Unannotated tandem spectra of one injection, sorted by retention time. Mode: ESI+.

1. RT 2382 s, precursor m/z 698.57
360.40(100%)
361.37(22%)
362.34(2%)
528.29(3%)
529.31(5%)
615.56(22%)
629.51(11%)
630.50(3%)
631.55(3%)
680.88(3%)

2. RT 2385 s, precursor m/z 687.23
429.15(4%)
430.18(6%)
543.58(3%)
575.38(4%)
603.43(6%)
608.38(5%)
613.49(5%)
614.56(4%)
617.55(100%)
618.58(20%)
619.57(5%)
624.56(5%)
626.13(4%)
627.05(5%)
629.59(9%)
642.00(4%)
642.85(5%)
650.55(3%)
658.57(5%)
659.50(4%)
661.70(4%)
666.81(6%)
667.65(15%)
668.55(10%)
669.65(12%)
670.59(4%)
671.49(5%)
673.89(5%)
685.48(7%)

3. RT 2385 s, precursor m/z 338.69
135.48(4%)
149.46(7%)
163.46(4%)
177.41(3%)
184.41(3%)
191.34(5%)
198.44(3%)
205.36(6%)
219.40(3%)
233.39(4%)
240.39(3%)
247.42(4%)
254.43(5%)
268.30(4%)
282.37(4%)
303.38(100%)
303.75(4%)
304.36(15%)
304.73(2%)
321.41(100%)
321.77(3%)
322.39(19%)

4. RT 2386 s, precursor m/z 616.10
277.13(9%)
279.07(3%)
303.30(21%)
304.34(4%)
313.34(14%)
335.43(7%)
336.27(9%)
337.37(10%)
338.37(3%)
347.13(4%)
359.30(100%)
360.30(27%)
361.39(3%)
513.48(3%)
524.88(4%)
539.51(5%)
543.42(25%)
549.59(4%)
555.50(2%)
559.38(2%)
566.88(3%)
571.44(4%)
572.63(3%)
573.53(6%)
585.47(6%)
596.42(4%)
597.51(3%)
598.75(4%)
599.47(3%)
607.63(8%)

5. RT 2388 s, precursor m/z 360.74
149.38(8%)
151.50(11%)
172.38(10%)
194.12(11%)
213.26(14%)
227.00(6%)
245.01(15%)
247.13(33%)
259.19(100%)
260.25(5%)
261.04(62%)
263.44(38%)
264.38(7%)
273.88(17%)
275.50(13%)
277.31(48%)
285.25(39%)
287.63(26%)
289.38(40%)
292.25(11%)
297.12(4%)
300.38(6%)
301.25(4%)
303.13(20%)
305.25(5%)
313.26(23%)
315.25(8%)
317.13(26%)
323.25(8%)
334.25(6%)
338.00(11%)
341.37(56%)
342.38(41%)
343.16(45%)
351.03(32%)
360.76(29%)

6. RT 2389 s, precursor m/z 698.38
360.38(100%)
360.68(7%)
361.38(20%)
528.27(3%)
529.21(4%)
615.55(21%)
629.54(13%)
630.56(5%)
631.52(3%)
680.41(3%)
681.87(2%)
687.77(2%)

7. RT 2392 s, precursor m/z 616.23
303.33(22%)
303.57(5%)
304.27(6%)
313.31(17%)
335.35(20%)
336.23(3%)
337.27(22%)
337.51(4%)
338.36(5%)
339.21(5%)
359.29(100%)
360.30(20%)
361.32(9%)
445.26(4%)
467.26(10%)
476.13(4%)
513.26(4%)
525.88(4%)
532.38(4%)
543.44(17%)
544.40(10%)
549.52(5%)
557.51(4%)
567.57(4%)
570.03(3%)
581.51(4%)
582.44(4%)
582.88(8%)
585.54(3%)
593.39(3%)
595.44(3%)
597.30(5%)
598.52(4%)
599.06(5%)
599.49(4%)
613.34(6%)

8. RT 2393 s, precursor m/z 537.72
266.01(5%)
269.26(5%)
281.39(100%)
282.32(57%)
283.42(6%)
299.48(19%)
337.91(7%)
349.17(4%)
360.38(16%)
367.25(7%)
369.25(56%)
370.28(9%)
371.17(5%)
442.38(6%)
442.88(4%)
449.26(4%)
468.24(5%)
477.50(6%)
478.38(5%)
480.63(5%)
481.33(5%)
487.38(6%)
489.46(8%)
490.68(10%)
491.28(5%)
493.26(4%)
495.82(5%)
504.38(4%)
510.30(5%)
512.29(5%)
517.39(18%)
518.52(7%)
519.55(19%)
521.60(7%)
521.95(4%)
522.47(9%)

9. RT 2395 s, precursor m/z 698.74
360.36(100%)
361.35(22%)
361.57(2%)
362.28(3%)
528.28(4%)
529.31(5%)
615.56(29%)
629.55(9%)
630.60(7%)
683.18(2%)

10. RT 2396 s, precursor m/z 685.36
615.57(100%)
616.54(40%)
616.81(2%)
617.54(21%)
618.53(7%)
619.00(2%)
623.58(5%)
624.56(2%)
660.53(3%)
666.80(4%)

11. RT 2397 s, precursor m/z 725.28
360.32(15%)
385.30(4%)
388.40(30%)
393.26(5%)
411.28(4%)
469.34(8%)
483.33(7%)
484.47(5%)
505.38(4%)
521.27(9%)
522.26(6%)
537.46(8%)
615.45(6%)
616.55(22%)
617.53(18%)
618.08(5%)
619.56(4%)
627.49(9%)
639.59(6%)
640.51(5%)
641.56(100%)
658.61(4%)
659.39(7%)
679.56(6%)
682.96(4%)
689.61(4%)
700.76(4%)
705.44(6%)
706.46(19%)
708.50(8%)
709.51(4%)
712.63(4%)
713.38(4%)
715.01(9%)
715.63(5%)
723.12(6%)

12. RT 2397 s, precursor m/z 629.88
263.12(17%)
272.38(20%)
290.23(23%)
291.20(23%)
292.21(17%)
303.33(18%)
305.26(24%)
327.38(31%)
339.40(17%)
349.26(22%)
359.32(92%)
360.29(36%)
361.35(56%)
362.23(27%)
375.20(71%)
404.15(41%)
509.38(17%)
516.16(40%)
517.13(44%)
518.11(26%)
529.52(17%)
531.51(18%)
533.49(18%)
539.46(100%)
539.66(25%)
541.47(24%)
543.65(31%)
543.88(17%)
544.39(37%)
585.48(37%)
592.57(19%)
610.50(22%)
611.45(36%)
613.56(63%)
619.75(29%)
627.60(18%)

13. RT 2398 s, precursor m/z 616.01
272.88(3%)
277.16(6%)
278.01(2%)
303.34(25%)
304.14(6%)
313.39(24%)
335.28(21%)
336.40(6%)
337.30(24%)
338.22(11%)
339.44(9%)
347.88(3%)
359.31(100%)
360.30(19%)
361.30(5%)
362.48(3%)
488.38(3%)
497.51(2%)
529.38(4%)
531.31(2%)
543.46(11%)
544.24(2%)
549.23(6%)
549.58(3%)
569.68(4%)
571.53(4%)
579.75(2%)
582.38(2%)
584.38(7%)
597.50(2%)
598.33(2%)
599.50(3%)
600.63(4%)
608.01(4%)

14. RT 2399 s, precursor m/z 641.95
283.25(9%)
284.29(5%)
299.38(8%)
301.21(4%)
303.27(34%)
304.34(6%)
305.32(12%)
337.23(20%)
337.69(5%)
338.22(6%)
339.36(40%)
359.31(100%)
360.33(30%)
361.35(61%)
361.68(7%)
362.31(11%)
363.26(5%)
387.76(7%)
473.27(14%)
530.21(4%)
553.40(11%)
555.76(6%)
556.63(8%)
571.38(8%)
576.38(5%)
581.38(4%)
585.62(4%)
596.74(5%)
598.88(8%)
602.76(4%)
612.41(4%)
614.68(5%)
616.03(4%)
622.01(6%)
622.63(9%)
632.26(11%)

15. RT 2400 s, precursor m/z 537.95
223.27(8%)
281.36(98%)
282.39(100%)
283.42(15%)
299.40(16%)
333.01(9%)
338.27(9%)
360.43(20%)
361.35(11%)
369.27(78%)
370.28(20%)
371.21(10%)
420.26(9%)
424.90(9%)
426.96(19%)
438.76(8%)
453.32(12%)
455.03(13%)
468.28(8%)
469.36(8%)
470.21(15%)
471.25(7%)
474.27(7%)
490.16(9%)
491.03(7%)
503.18(7%)
512.38(14%)
515.29(12%)
518.92(12%)
519.53(19%)
520.67(15%)
521.24(7%)
521.68(8%)
522.61(19%)
522.89(8%)
528.75(14%)

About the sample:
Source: Actinobacteria
MS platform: amaZon ETD
Study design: Extracts of marine actinomycete strains from a culture library were grown in IPS-2 medium and extracted with ethyl acetate or butanol for metabolomic profiling. The design compares strains and extraction solvents, with no replicates.
Preparation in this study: 1 L cultures in IPS-2 medium extracted with EtOAc or BuOH; 100 ug analysed by LC-MS/MS on amaZon ETD ion trap.
Medium: IPS-2
Strain: CNX657
Method: amaZon ETD ion trap
Extract: butanol
Dataset: actinomycete CNQ796, CNQ027, CNP993, CNP994, CNT335, CNX449, CNX657 extracts
